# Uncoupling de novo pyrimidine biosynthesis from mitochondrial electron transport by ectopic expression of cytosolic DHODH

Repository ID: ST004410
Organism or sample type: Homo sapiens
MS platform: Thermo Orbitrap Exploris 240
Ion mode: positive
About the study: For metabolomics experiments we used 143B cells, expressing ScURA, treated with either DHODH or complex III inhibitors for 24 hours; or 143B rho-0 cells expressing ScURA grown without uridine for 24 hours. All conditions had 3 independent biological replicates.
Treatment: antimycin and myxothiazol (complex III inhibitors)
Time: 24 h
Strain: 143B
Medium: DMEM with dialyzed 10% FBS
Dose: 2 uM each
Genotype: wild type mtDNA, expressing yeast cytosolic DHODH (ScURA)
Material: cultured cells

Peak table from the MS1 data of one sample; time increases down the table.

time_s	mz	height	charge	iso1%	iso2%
508	360.150	2.9e5	-	-	-
508	777.341	2.8e5	-	-	-
508	415.175	1.9e5	-	-	-
508	212.101	1.8e5	-	-	-
508	870.323	1.7e5	-	-	-
508	400.244	1.6e5	-	-	-
508	215.094	1.2e5	-	-	-
508	870.467	1.1e5	-	-	-
508	255.232	9.8e4	-	-	-
508	193.134	8.4e4	-	-	-
508	226.927	7.1e4	-	-	-
508	89.071	6.3e4	-	-	-
508	811.169	6.3e4	-	-	-
508	244.118	6.3e4	-	-	-
509	67.566	1.0e6	-	-	-
509	841.868	9.9e5	-	-	-
509	405.010	9.3e5	1	10	-
509	422.036	9.2e5	1	16	-
509	841.701	7.4e5	-	-	-
509	212.088	2.1e5	-	-	-
509	67.677	1.9e5	-	-	-
509	572.068	1.6e5	-	-	-
509	131.070	1.5e5	-	-	-
509	315.059	1.3e5	-	-	-
509	815.421	1.2e5	-	-	-
509	98.060	1.2e5	-	-	-
509	69.457	1.1e5	-	-	-
509	212.104	1.0e5	-	-	-
509	809.012	9.7e4	-	-	-
509	747.553	8.3e4	-	-	-
509	546.203	8.3e4	-	-	-
509	225.168	8.0e4	-	-	-
509	383.218	7.9e4	-	-	-
509	747.635	7.6e4	-	-	-
510	138.055	9.7e5	1	8	-
510	168.066	6.9e5	1	10	-
510	407.166	2.1e5	-	-	-
510	126.055	1.5e5	-	-	-
510	834.063	1.5e5	-	-	-
510	664.009	7.5e4	-	-	-
510	152.023	7.1e4	-	-	-
511	841.618	8.0e5	2	71	-
511	144.066	4.1e5	-	-	-
511	776.955	3.2e5	-	-	-
511	187.071	2.7e5	-	-	-
511	260.053	2.5e5	-	-	-
511	777.495	2.5e5	-	-	-
511	214.099	2.2e5	-	-	-
511	841.451	2.0e5	-	-	-
511	308.280	1.9e5	-	-	-
511	721.746	1.3e5	-	-	-
511	869.895	1.1e5	-	-	-
511	96.044	8.5e4	-	-	-
511	204.093	7.9e4	-	-	-
511	608.048	7.5e4	-	-	-
511	711.151	7.0e4	-	-	-
511	356.192	6.1e4	-	-	-
512	777.110	5.2e5	-	-	-
512	842.202	4.2e5	-	-	-
512	777.572	2.8e5	-	-	-
512	279.159	9.5e4	-	-	-
512	815.331	7.0e4	-	-	-
512	195.138	6.8e4	-	-	-
512	213.149	6.7e4	-	-	-
512	197.129	6.0e4	-	-	-
512	615.155	4.7e5	1	27	-
512	777.187	4.3e5	-	-	-
512	324.059	2.2e5	-	-	-
512	815.603	1.1e5	-	-	-
512	632.076	1.0e5	-	-	-
512	274.092	8.7e4	-	-	-
512	256.166	8.4e4	-	-	-
512	242.158	7.0e4	-	-	-
512	285.206	6.3e4	-	-	-
513	884.221	2.0e5	-	-	-
513	196.080	1.5e5	-	-	-
513	870.181	1.2e5	-	-	-
513	198.007	6.4e4	-	-	-
514	258.110	4.7e5	-	-	-
514	815.695	1.6e5	-	-	-
514	838.198	9.3e4	-	-	-
514	191.066	8.8e4	-	-	-
514	776.802	7.1e4	-	-	-
514	214.107	6.5e4	-	-	-
515	777.033	5.2e5	-	-	-
515	262.103	3.9e5	1	17	-
515	86.060	3.3e5	-	-	-
515	226.180	2.2e5	-	-	-
515	100.039	1.7e5	-	-	-
515	243.163	1.1e5	-	-	-
515	855.066	6.9e4	-	-	-
515	103.087	6.7e4	-	-	-
515	292.114	6.6e4	-	-	-
515	506.014	6.6e4	-	-	-
515	777.650	6.5e4	-	-	-
515	162.998	6.2e4	-	-	-
516	235.093	3.2e5	-	-	-
516	259.129	2.3e5	-	-	-
516	225.196	1.6e5	-	-	-
516	313.176	1.2e5	-	-	-
